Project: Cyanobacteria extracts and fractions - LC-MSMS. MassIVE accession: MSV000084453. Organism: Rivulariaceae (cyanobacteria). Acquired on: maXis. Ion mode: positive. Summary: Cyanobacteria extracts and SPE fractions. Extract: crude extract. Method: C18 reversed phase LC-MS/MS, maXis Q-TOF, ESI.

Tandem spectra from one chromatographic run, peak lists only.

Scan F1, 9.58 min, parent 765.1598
223.0461=10, 224.0467=5,
225.0415=6, 284.9962=5,
299.0505=10, 300.0500=7,
301.0474=8, 355.0602=12,
356.0609=11, 357.0585=15,
371.0920=4, 372.0945=5,
373.0901=5, 765.1594=100

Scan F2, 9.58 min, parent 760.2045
223.0458=56, 225.0264=21,
281.0378=23, 284.9955=21,
297.0697=15, 299.0491=68,
300.0503=17, 355.0604=100,
356.0607=36, 357.0597=20,
359.0187=15, 371.0930=34,
372.0923=14, 429.0839=19

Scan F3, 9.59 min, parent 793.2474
223.0459=19, 237.0623=81,
238.0634=20, 281.0374=17,
284.9964=23, 299.0496=49,
341.0075=16, 355.0605=100,
356.0614=42, 357.0587=27,
359.0192=43, 360.0198=16,
371.0929=30, 429.0824=29

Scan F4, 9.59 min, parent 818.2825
149.0200=22, 181.0486=22,
237.0624=100, 238.0632=43,
239.0762=39, 299.0443=48,
311.0869=24, 355.0589=43,
356.0626=21, 359.0197=22,
373.0658=35, 467.0989=29,
541.1183=38, 542.1191=23

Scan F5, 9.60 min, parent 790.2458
223.0458=18, 237.0623=76,
238.0634=16, 281.0374=18,
284.9965=21, 299.0491=46,
341.0079=16, 355.0603=100,
356.0611=35, 357.0590=18,
359.0193=42, 360.0198=13,
371.0922=31, 429.0823=30

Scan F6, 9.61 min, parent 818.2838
163.0366=23, 181.0491=24,
225.0241=14, 237.0619=100,
238.0641=31, 239.0756=36,
299.0444=44, 311.0866=26,
312.0866=14, 355.0611=39,
373.0670=25, 467.0963=29,
541.1179=38, 542.1196=16

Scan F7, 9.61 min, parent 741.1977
149.0197=32, 167.0320=27,
225.0250=19, 239.0784=30,
281.0375=36, 299.0492=100,
300.0500=28, 301.0468=15,
341.0081=18, 344.9666=17,
355.0606=23, 359.0189=52,
360.0199=16, 415.0301=29

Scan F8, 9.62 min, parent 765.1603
223.0453=7, 224.0466=3,
225.0418=3, 281.0399=4,
284.9947=4, 299.0479=9,
300.0491=6, 301.0464=5,
355.0595=14, 356.0613=8,
357.0602=12, 358.0598=4,
371.0900=3, 765.1596=100

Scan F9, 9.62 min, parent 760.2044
223.0451=49, 225.0270=24,
281.0374=27, 284.9967=29,
299.0494=82, 300.0495=23,
301.0477=13, 355.0620=100,
356.0609=42, 357.0600=18,
359.0188=37, 371.0934=24,
372.0950=15, 429.0823=19

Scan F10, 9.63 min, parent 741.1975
149.0197=30, 167.0322=30,
225.0248=21, 239.0780=28,
281.0372=37, 299.0490=100,
300.0495=29, 301.0470=15,
341.0078=21, 344.9673=15,
355.0606=21, 359.0193=52,
360.0194=17, 415.0302=26

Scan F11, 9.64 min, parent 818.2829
163.0373=16, 181.0490=20,
225.0253=18, 237.0627=100,
238.0639=30, 239.0679=19,
299.0467=28, 311.0859=20,
355.0598=23, 373.0650=22,
467.0980=15, 541.1172=31,
542.1206=15, 636.5941=15

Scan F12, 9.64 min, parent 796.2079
237.0623=31, 238.0635=17,
239.0615=21, 299.0494=23,
300.0503=14, 301.0472=16,
355.0602=24, 356.0615=25,
357.0590=40, 358.0590=21,
359.0186=15, 360.0192=13,
361.0173=15, 796.2071=100

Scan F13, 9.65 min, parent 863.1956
299.0406=24, 373.0639=48,
374.0651=12, 375.0611=8,
467.0978=23, 468.0973=9,
541.1179=44, 542.1184=22,
543.1171=13, 795.2064=100,
796.2078=73, 797.2057=52,
798.2049=24, 799.2044=9

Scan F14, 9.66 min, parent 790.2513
223.0450=18, 237.0624=84,
238.0635=17, 281.0374=17,
284.9966=24, 299.0492=49,
341.0084=16, 355.0607=100,
356.0610=35, 357.0585=22,
359.0196=48, 360.0203=14,
371.0927=28, 429.0828=25

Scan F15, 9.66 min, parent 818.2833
237.0614=99, 238.0624=41,
280.2555=40, 299.0459=56,
311.0866=34, 355.0619=64,
373.0652=48, 467.0976=37,
541.1164=71, 542.1179=33,
618.5895=38, 636.5897=100,
637.5974=59, 654.6064=43

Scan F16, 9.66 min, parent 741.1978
149.0201=26, 167.0325=28,
225.0239=21, 239.0787=36,
281.0365=30, 299.0489=100,
300.0516=27, 322.2617=18,
344.9675=19, 359.0203=51,
360.0189=17, 415.0273=24,
700.5859=64, 701.5910=24

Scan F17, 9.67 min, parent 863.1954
299.0408=18, 373.0632=48,
374.0619=12, 467.0977=25,
541.1189=45, 542.1241=17,
543.1197=10, 795.2095=100,
796.2062=74, 797.2081=63,
798.2089=27, 817.1868=10,
860.2100=16, 861.6488=10

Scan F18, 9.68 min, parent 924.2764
223.0456=17, 281.0375=11,
284.9961=13, 299.0495=27,
341.0081=11, 355.0605=100,
356.0614=35, 357.0589=18,
359.0196=31, 371.0925=47,
372.0935=16, 429.0828=36,
430.0843=15, 445.1142=16

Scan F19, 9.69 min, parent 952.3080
299.0493=9, 355.0596=17,
429.0813=11, 433.0698=42,
434.0699=14, 467.0969=29,
468.0981=12, 507.0938=14,
541.1190=100, 542.1198=44,
543.1179=31, 544.1201=11,
615.1403=23, 616.1403=11

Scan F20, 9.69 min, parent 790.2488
223.0459=18, 237.0623=77,
238.0632=18, 281.0377=17,
284.9971=23, 299.0490=56,
355.0610=100, 356.0611=38,
357.0577=21, 359.0190=41,
360.0209=19, 371.0921=28,
429.0829=29, 786.5565=17

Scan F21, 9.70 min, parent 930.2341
223.0455=13, 299.0495=19,
355.0603=51, 356.0609=39,
357.0586=52, 358.0582=17,
359.0195=18, 361.0178=16,
371.0924=17, 372.0932=15,
373.0900=19, 429.0822=15,
431.0809=18, 930.2324=100

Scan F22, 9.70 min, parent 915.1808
239.0763=1, 299.0484=1,
355.0611=1, 356.0648=1,
357.0598=1, 359.0187=1,
476.0054=1, 490.0547=1,
915.1787=100

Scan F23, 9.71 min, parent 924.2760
223.0457=17, 281.0371=11,
284.9964=14, 299.0494=28,
341.0074=13, 355.0605=100,
356.0614=34, 357.0586=18,
359.0193=32, 371.0923=42,
372.0932=15, 429.0826=33,
430.0834=14, 445.1138=14

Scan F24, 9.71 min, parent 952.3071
299.0480=13, 355.0606=33,
356.0601=12, 359.0197=15,
429.0817=18, 433.0692=40,
434.0711=14, 467.0974=29,
507.0914=15, 541.1183=100,
542.1205=48, 543.1175=34,
615.1398=20, 616.1412=13

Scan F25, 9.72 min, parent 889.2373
149.0193=20, 167.0325=19,
221.0665=27, 225.0253=26,
239.0784=51, 281.0373=19,
299.0492=51, 341.0074=26,
355.0602=100, 356.0616=37,
359.0193=75, 360.0199=24,
429.0821=74, 430.0828=31

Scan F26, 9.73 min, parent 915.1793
149.0213=1, 225.0337=1,
300.0513=2, 355.0601=2,
357.0600=1, 371.0947=1,
420.9818=2, 915.1812=100

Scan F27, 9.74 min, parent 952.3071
239.0776=14, 299.0493=17,
355.0602=35, 356.0604=17,
359.0190=19, 429.0814=21,
433.0698=42, 467.0968=32,
468.0981=15, 507.0909=14,
541.1185=100, 542.1188=50,
543.1164=40, 615.1396=21

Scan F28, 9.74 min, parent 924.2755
223.0454=16, 284.9959=13,
299.0492=28, 341.0077=11,
355.0602=100, 356.0611=34,
357.0587=18, 359.0190=31,
360.0202=10, 371.0923=44,
372.0929=16, 429.0821=33,
430.0837=15, 445.1144=14

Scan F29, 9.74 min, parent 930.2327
299.0493=12, 355.0602=34,
356.0609=24, 357.0589=32,
358.0596=10, 359.0193=12,
361.0178=10, 371.0921=12,
372.0924=10, 373.0902=12,
429.0829=8, 430.0838=8,
431.0809=12, 930.2322=100

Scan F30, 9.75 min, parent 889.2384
167.0322=20, 221.0660=26,
225.0246=31, 239.0780=53,
284.9953=19, 299.0492=57,
341.0077=28, 355.0604=100,
356.0611=34, 357.0584=18,
359.0191=82, 360.0199=24,
429.0818=67, 430.0823=25

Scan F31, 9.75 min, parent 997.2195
433.0695=55, 434.0724=18,
467.0963=25, 507.0908=19,
541.1183=100, 542.1185=53,
543.1182=31, 615.1384=22,
616.1387=13, 929.2310=72,
930.2312=67, 931.2284=57,
932.2307=29, 933.2294=16

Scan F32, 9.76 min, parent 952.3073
355.0609=30, 356.0609=13,
359.0212=12, 429.0827=16,
433.0697=41, 434.0697=12,
467.0974=29, 468.0967=13,
507.0904=15, 541.1179=100,
542.1191=45, 543.1181=34,
615.1397=20, 616.1407=12

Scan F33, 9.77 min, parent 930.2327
299.0494=18, 355.0605=48,
356.0612=37, 357.0587=48,
358.0595=16, 359.0192=18,
361.0173=15, 371.0920=17,
372.0927=15, 373.0902=21,
429.0819=13, 430.0833=13,
431.0811=19, 930.2321=100

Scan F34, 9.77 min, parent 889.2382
149.0196=27, 167.0324=24,
221.0660=27, 225.0254=37,
239.0778=64, 284.9966=23,
299.0494=58, 341.0078=27,
355.0602=100, 356.0604=37,
359.0196=79, 360.0192=26,
429.0826=73, 430.0834=25

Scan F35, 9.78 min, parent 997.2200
433.0698=53, 434.0698=20,
467.0981=24, 507.0914=21,
541.1186=100, 542.1198=48,
543.1172=34, 615.1409=24,
616.1414=14, 929.2332=75,
930.2302=67, 931.2296=59,
932.2286=33, 933.2269=14

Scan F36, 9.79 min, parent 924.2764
223.0457=16, 284.9964=14,
299.0493=29, 341.0080=11,
355.0606=100, 356.0611=34,
357.0590=19, 359.0194=33,
360.0194=11, 371.0926=41,
372.0927=13, 429.0823=31,
430.0832=12, 445.1143=14

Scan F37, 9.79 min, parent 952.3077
355.0608=17, 433.0699=40,
434.0726=12, 467.0974=29,
468.0973=14, 469.0976=9,
507.0902=14, 541.1186=100,
542.1189=52, 543.1179=31,
544.1194=10, 615.1397=25,
616.1414=11, 617.1400=9

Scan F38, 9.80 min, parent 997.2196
433.0685=52, 434.0706=15,
467.0964=26, 507.0895=21,
541.1182=100, 542.1197=46,
543.1165=29, 615.1390=20,
616.1387=14, 929.2308=71,
930.2318=59, 931.2312=54,
932.2298=26, 994.1943=15

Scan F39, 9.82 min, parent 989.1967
149.0205=3, 223.0461=3,
299.0507=3, 355.0599=7,
356.0645=5, 357.0562=4,
476.0017=3, 929.2323=57,
930.2305=49, 931.2297=39,
932.2331=24, 933.2281=14,
934.2236=4, 989.1988=100

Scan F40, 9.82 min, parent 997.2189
433.0710=51, 434.0703=20,
467.0984=29, 507.0925=22,
541.1188=100, 542.1202=53,
543.1191=30, 615.1385=23,
929.2322=71, 930.2338=62,
931.2302=57, 932.2327=27,
933.2321=13, 993.1990=13

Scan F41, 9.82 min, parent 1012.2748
101.0392=24, 223.0460=29,
237.0638=21, 355.0617=42,
541.1193=25, 542.1136=21,
929.2321=100, 930.2307=84,
931.2344=67, 932.2353=40,
933.2324=18, 1008.2311=21,
1009.2108=24, 1010.2001=22

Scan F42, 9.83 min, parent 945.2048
167.0348=10, 225.0288=15,
239.0783=14, 299.0491=12,
355.0595=36, 359.0190=20,
429.0831=36, 433.0676=21,
467.0941=30, 507.0933=14,
541.1187=74, 615.1379=23,
943.2503=14, 945.2048=100

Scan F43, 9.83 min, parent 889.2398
149.0192=40, 167.0325=39,
221.0665=33, 225.0243=43,
239.0778=81, 299.0497=64,
341.0088=28, 355.0610=100,
356.0601=34, 357.0596=25,
359.0187=79, 360.0200=28,
429.0838=55, 608.9840=24

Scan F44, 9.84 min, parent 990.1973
356.0627=4, 357.0619=3,
541.1204=3, 855.2200=3,
856.2247=3, 929.2274=43,
930.2302=37, 931.2294=44,
932.2278=17, 933.2213=11,
934.2277=6, 987.1971=4,
988.1929=5, 990.1976=100

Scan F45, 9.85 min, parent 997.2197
433.0689=59, 434.0690=23,
467.0971=28, 507.0894=19,
541.1199=100, 542.1194=54,
543.1161=34, 615.1371=24,
616.1392=15, 929.2308=84,
930.2297=74, 931.2299=58,
932.2321=29, 933.2283=14

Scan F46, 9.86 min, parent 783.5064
142.9138=7, 322.2604=3,
364.3114=2, 431.3218=2,
456.3383=3, 621.3941=4,
738.6006=7, 739.6082=4,
779.6050=3, 780.1974=3,
780.6148=5, 781.1970=19,
781.6048=5, 783.5076=100

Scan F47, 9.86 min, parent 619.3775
142.9123=100, 289.9295=4,
331.9459=6, 393.9635=9,
413.9695=4, 415.9675=6,
455.9833=10, 475.9866=7,
477.9889=13, 540.0054=44,
541.0101=4, 558.0168=13,
616.5078=3, 619.3793=15

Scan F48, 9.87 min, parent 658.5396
142.9117=3, 304.2112=2,
346.2629=37, 347.2647=7,
362.2559=4, 404.3087=15,
405.3113=4, 535.4385=4,
616.4907=3, 655.3454=3,
655.5220=3, 656.5113=2,
656.5670=3, 658.5389=100

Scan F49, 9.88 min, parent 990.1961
355.0624=4, 491.0526=2,
621.3998=3, 855.2104=8,
856.2089=3, 857.2085=4,
929.2305=22, 930.2301=18,
931.2304=18, 932.2310=13,
933.2286=5, 934.2355=4,
988.2128=3, 990.1967=100

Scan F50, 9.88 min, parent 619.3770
142.9125=100, 160.9260=5,
331.9415=5, 393.9622=7,
413.9750=6, 415.9623=6,
455.9828=5, 475.9902=8,
477.9858=12, 540.0002=40,
541.0098=5, 558.0201=16,
617.4953=5, 619.3826=10

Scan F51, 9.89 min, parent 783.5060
142.9130=7, 364.3101=4,
620.3769=3, 621.3924=5,
644.4272=3, 738.6060=9,
739.6009=4, 779.8677=4,
780.5339=5, 780.6027=13,
781.1902=32, 781.5096=3,
781.6140=6, 783.5048=100

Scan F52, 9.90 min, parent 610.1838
149.0195=14, 167.0322=14,
221.0661=20, 239.0782=38,
266.9856=13, 281.0369=15,
284.9958=34, 299.0489=37,
300.0489=10, 355.0603=100,
356.0610=34, 357.0585=18,
415.0295=10, 418.9886=13

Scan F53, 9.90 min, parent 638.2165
236.2242=19, 311.2749=17,
355.0634=27, 357.1904=30,
379.1819=100, 381.2248=36,
434.3632=17, 574.5099=22,
635.1510=94, 635.5083=55,
636.1051=21, 636.1536=31,
636.4296=86, 636.5536=42

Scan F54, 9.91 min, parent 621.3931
142.9124=58, 144.9082=3,
331.9432=5, 393.9641=9,
413.9700=6, 415.9650=3,
455.9883=7, 475.9883=7,
477.9830=14, 540.0028=38,
558.0143=10, 618.4128=13,
619.4015=5, 621.3922=100

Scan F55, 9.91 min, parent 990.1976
117.0623=3, 355.0599=3,
357.0639=3, 621.3926=4,
855.2076=9, 856.2195=4,
857.2071=5, 929.2316=17,
930.2350=20, 931.2244=13,
932.2208=7, 933.2378=5,
934.2399=3, 990.1966=100

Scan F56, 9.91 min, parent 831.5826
264.2575=2, 552.2756=19,
553.2788=53, 554.2818=20,
555.2731=2, 621.4037=2,
664.4608=1, 694.4927=1,
763.5406=3, 800.5606=1,
828.6748=1, 829.5853=1,
829.6524=3, 831.5814=100

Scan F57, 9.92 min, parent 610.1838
149.0198=14, 167.0319=15,
221.0659=21, 239.0782=39,
266.9842=14, 281.0370=15,
284.9958=39, 299.0490=39,
355.0601=100, 356.0609=34,
357.0581=19, 400.9773=9,
415.0304=10, 418.9890=13

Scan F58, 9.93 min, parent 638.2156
123.0880=23, 181.1013=23,
303.1778=29, 355.0580=43,
356.0610=26, 357.1968=21,
379.1810=74, 574.5138=95,
635.1437=100, 635.4546=44,
635.5117=71, 635.5640=25,
636.1414=46, 636.5098=67

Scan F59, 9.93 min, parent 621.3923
142.9126=40, 144.9101=4,
393.9643=5, 415.9653=3,
455.9837=6, 475.9876=7,
477.9849=9, 540.0048=26,
558.0134=9, 618.1393=5,
618.4145=8, 619.1443=3,
619.4174=5, 621.3927=100

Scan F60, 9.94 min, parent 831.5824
264.2543=5, 265.2647=2,
480.2496=1, 552.2722=25,
553.2801=53, 554.2798=20,
555.2802=4, 662.4338=1,
664.4514=2, 828.1777=1,
828.5894=1, 829.5591=2,
829.6515=2, 831.5807=100

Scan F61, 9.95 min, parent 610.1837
149.0194=16, 167.0322=16,
221.0659=22, 239.0783=37,
266.9841=15, 281.0374=15,
284.9960=37, 299.0487=36,
300.0496=10, 355.0600=100,
356.0608=34, 357.0579=18,
400.9782=11, 418.9884=13

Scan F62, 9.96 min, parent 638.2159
142.9112=42, 299.0495=21,
327.3224=20, 355.0577=57,
379.1770=36, 574.5193=100,
635.1499=87, 635.4581=46,
635.5139=68, 636.1467=70,
636.4138=37, 636.5082=51,
636.5516=35, 638.2114=28

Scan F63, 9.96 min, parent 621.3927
142.9121=35, 144.9103=2,
393.9654=4, 415.9666=2,
455.9798=3, 475.9885=5,
477.9832=6, 540.0032=14,
541.0026=3, 558.0136=5,
618.1390=3, 618.4240=3,
619.4149=3, 621.3920=100

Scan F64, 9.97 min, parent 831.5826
226.9341=8, 264.2552=8,
265.2549=6, 355.0607=7,
552.2681=33, 553.2789=50,
554.2819=30, 555.2841=6,
650.6133=9, 664.4619=9,
828.5922=6, 829.0590=6,
829.6459=5, 831.5802=100

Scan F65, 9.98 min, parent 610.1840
73.0107=11, 149.0191=17,
167.0325=18, 221.0663=21,
239.0784=40, 266.9836=14,
281.0375=12, 284.9958=42,
299.0488=39, 300.0488=11,
355.0605=100, 356.0608=30,
357.0584=20, 418.9869=14

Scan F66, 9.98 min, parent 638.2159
109.0702=26, 142.9138=26,
355.0539=22, 359.2052=29,
379.1777=84, 574.5147=28,
597.4282=32, 635.1533=100,
635.4418=58, 635.5159=65,
635.5679=34, 636.1454=88,
636.4290=80, 636.5292=49

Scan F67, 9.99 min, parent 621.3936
142.9129=40, 160.9247=2,
331.9463=2, 393.9601=3,
413.9689=3, 415.9674=3,
455.9885=2, 475.9882=5,
477.9851=10, 540.0024=21,
558.0150=8, 618.4127=3,
619.4279=3, 621.3923=100

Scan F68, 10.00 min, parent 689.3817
142.9119=19, 620.4313=4,
621.3914=100, 622.3943=45,
623.3934=13, 642.4813=3,
686.1266=5, 686.4609=7,
686.5701=4, 686.6046=5,
686.8019=17, 687.1371=15,
687.4674=9, 687.8008=3

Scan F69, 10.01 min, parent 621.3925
142.9121=44, 144.9085=2,
160.9264=3, 331.9458=2,
393.9682=3, 413.9733=2,
455.9812=3, 475.9868=3,
477.9821=7, 540.0031=16,
558.0162=5, 618.4157=3,
619.4219=2, 621.3928=100

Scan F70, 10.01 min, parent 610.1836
149.0195=14, 167.0326=14,
221.0664=24, 239.0772=36,
266.9830=11, 281.0376=12,
284.9952=39, 299.0497=34,
355.0605=100, 356.0618=37,
357.0590=22, 400.9764=11,
415.0291=12, 418.9897=11

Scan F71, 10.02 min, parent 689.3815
142.9129=21, 620.4259=4,
621.3926=100, 622.3954=40,
623.3960=14, 625.3821=2,
686.1296=3, 686.4474=9,
686.5931=2, 686.8062=17,
687.1377=19, 687.4698=19,
687.5815=3, 687.8060=5

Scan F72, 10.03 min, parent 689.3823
142.9120=20, 618.4179=3,
620.4288=7, 621.3923=100,
622.3955=35, 623.3954=13,
624.3995=3, 686.1276=3,
686.4424=16, 686.5607=2,
686.8012=20, 687.1362=24,
687.4677=16, 687.8056=8

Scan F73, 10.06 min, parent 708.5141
439.1993=15, 495.2630=90,
496.2663=29, 551.3275=100,
552.3312=38, 607.3911=88,
608.3938=38, 609.3961=8,
621.3931=6, 639.4039=6,
642.4109=6, 663.4541=72,
664.4576=34, 665.4568=7

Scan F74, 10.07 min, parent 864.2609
237.0623=67, 238.0644=12,
284.9952=13, 299.0502=25,
355.0606=100, 356.0606=32,
357.0586=22, 359.0185=34,
360.0190=13, 371.0916=41,
372.0936=15, 429.0820=30,
430.0825=13, 445.1138=13

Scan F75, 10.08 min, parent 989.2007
299.0470=33, 355.0617=60,
356.0630=32, 357.0574=24,
359.0204=11, 429.0808=15,
430.0831=13, 431.0872=11,
855.2063=21, 856.2064=12,
869.2231=11, 929.2309=14,
930.2260=14, 989.1982=100

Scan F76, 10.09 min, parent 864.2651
223.0457=13, 237.0623=58,
238.0635=13, 281.0378=11,
284.9958=15, 299.0490=33,
355.0603=100, 356.0613=35,
357.0582=20, 359.0193=32,
371.0927=35, 372.0931=13,
429.0826=23, 445.1142=12

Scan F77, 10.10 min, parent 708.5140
439.1983=17, 440.2029=3,
495.2620=83, 496.2665=29,
497.2692=3, 551.3261=100,
552.3298=44, 553.3311=7,
607.3909=99, 608.3932=36,
609.3991=8, 663.4528=79,
664.4560=40, 665.4606=9

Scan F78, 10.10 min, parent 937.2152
373.0638=44, 374.0653=14,
375.0630=9, 447.0858=26,
448.0882=9, 467.0967=12,
541.1186=48, 542.1186=23,
543.1177=15, 869.2267=100,
870.2269=86, 871.2269=67,
872.2284=31, 873.2221=12

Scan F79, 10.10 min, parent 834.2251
223.0451=28, 225.0254=10,
281.0368=18, 284.9956=16,
299.0487=45, 355.0605=100,
356.0614=35, 357.0590=17,
359.0192=20, 371.0922=36,
372.0935=14, 373.0849=9,
429.0822=18, 445.1126=10

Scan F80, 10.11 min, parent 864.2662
223.0452=13, 237.0622=59,
238.0632=12, 281.0367=13,
284.9962=16, 299.0489=34,
341.0072=10, 355.0599=100,
356.0609=33, 357.0586=18,
359.0192=31, 371.0919=33,
372.0929=11, 429.0819=24

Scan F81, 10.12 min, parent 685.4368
621.3954=1, 685.4371=100

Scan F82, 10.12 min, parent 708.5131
439.1992=16, 440.2041=4,
495.2618=84, 496.2667=33,
497.2702=5, 551.3268=100,
552.3307=39, 553.3353=8,
607.3907=93, 608.3937=39,
609.3973=7, 663.4539=70,
664.4576=37, 665.4602=8

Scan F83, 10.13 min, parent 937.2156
373.0643=44, 374.0650=11,
375.0609=7, 447.0864=20,
448.0868=7, 467.0982=15,
541.1175=51, 542.1199=23,
543.1163=13, 869.2271=100,
870.2271=86, 871.2263=64,
872.2251=32, 873.2254=13

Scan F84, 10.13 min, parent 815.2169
149.0193=21, 167.0320=14,
221.0664=18, 225.0239=15,
239.0779=34, 281.0374=20,
284.9961=18, 299.0486=55,
300.0498=14, 355.0602=100,
356.0611=36, 357.0588=19,
359.0193=26, 415.0292=17

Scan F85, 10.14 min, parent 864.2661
223.0456=14, 237.0622=61,
238.0634=13, 281.0372=12,
284.9962=16, 299.0490=35,
341.0082=12, 355.0604=100,
356.0608=35, 357.0583=19,
359.0192=32, 371.0923=33,
372.0930=11, 429.0825=25

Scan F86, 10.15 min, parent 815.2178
149.0198=20, 167.0318=17,
221.0661=22, 225.0249=17,
239.0780=38, 281.0369=22,
284.9961=22, 299.0485=61,
300.0500=17, 355.0597=100,
356.0603=39, 357.0582=21,
359.0197=27, 415.0298=17

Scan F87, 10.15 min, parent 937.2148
373.0636=42, 374.0656=11,
375.0617=7, 447.0863=22,
467.0974=13, 541.1182=48,
542.1191=23, 543.1171=15,
615.1389=7, 869.2277=100,
870.2267=79, 871.2256=66,
872.2244=33, 873.2239=11

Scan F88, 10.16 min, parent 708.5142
439.1968=18, 495.2606=68,
496.2683=26, 551.3275=100,
552.3281=39, 607.3908=84,
608.3935=65, 609.4013=7,
663.4554=72, 664.4575=44,
665.4533=7, 705.5092=9,
706.4911=7, 706.6093=6

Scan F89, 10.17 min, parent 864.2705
223.0453=13, 237.0624=61,
238.0635=13, 281.0374=11,
284.9964=15, 299.0493=35,
341.0080=11, 355.0604=100,
356.0610=34, 357.0580=19,
359.0194=32, 371.0924=32,
372.0932=11, 429.0826=24

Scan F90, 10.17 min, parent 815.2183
149.0200=21, 167.0320=16,
221.0658=19, 225.0246=16,
239.0786=40, 281.0370=19,
284.9959=25, 299.0491=60,
300.0492=16, 355.0602=100,
356.0612=38, 357.0583=20,
359.0193=23, 415.0297=15

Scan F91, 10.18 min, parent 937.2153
373.0647=45, 374.0661=14,
447.0874=24, 448.0852=7,
467.0951=13, 541.1194=48,
542.1178=21, 543.1158=16,
615.1394=8, 869.2269=100,
870.2271=84, 871.2266=68,
872.2266=31, 873.2241=14
